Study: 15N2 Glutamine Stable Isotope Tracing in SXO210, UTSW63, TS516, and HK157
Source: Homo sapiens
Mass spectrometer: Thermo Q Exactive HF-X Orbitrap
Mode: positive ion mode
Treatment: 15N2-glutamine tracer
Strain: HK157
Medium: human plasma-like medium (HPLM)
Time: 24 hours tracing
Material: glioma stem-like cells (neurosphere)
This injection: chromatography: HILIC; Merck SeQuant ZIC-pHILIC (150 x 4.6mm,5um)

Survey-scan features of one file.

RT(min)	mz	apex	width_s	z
15.40	355.069	2.8e6	30	-
15.40	222.083	1.6e6	23	-
15.40	328.160	5.3e5	30	-
15.40	119.081	5.0e5	23	-
15.42	295.103	9.3e6	21	1
15.42	207.032	1.6e6	20	1
15.42	137.132	1.5e6	13	1
15.42	281.050	1.2e6	15	-
15.42	139.111	5.2e5	23	1
15.42	209.011	5.1e5	15	-
15.42	145.007	4.1e5	13	-
15.42	299.060	3.3e5	17	-
15.44	385.152	2.9e6	16	-
15.44	225.042	2.7e6	16	1
15.44	114.073	8.8e5	17	1
15.44	149.044	7.8e5	16	-
15.46	223.063	1.5e6	15	-
15.46	223.080	9.3e5	21	-
15.46	404.175	6.5e5	15	1
15.46	387.148	4.3e5	14	-
15.48	445.119	4.6e6	10	1
15.48	369.121	3.9e6	15	1
15.48	203.052	3.0e6	9	1
15.48	81.070	1.4e6	22	-
15.48	296.101	1.0e6	17	-
15.48	297.099	7.3e5	17	-
15.48	219.026	6.9e5	9	1
15.48	162.034	6.9e5	12	-
15.48	204.044	6.7e5	9	-
15.48	188.091	3.8e5	15	-
15.48	118.086	3.6e5	8	-
15.48	313.112	3.4e5	25	-
15.49	462.145	3.2e6	12	1
15.49	429.087	1.9e6	9	-
15.49	248.058	9.7e5	12	-
15.49	163.017	4.9e5	12	-
15.49	149.023	4.2e5	12	1
15.49	250.050	3.6e5	9	-
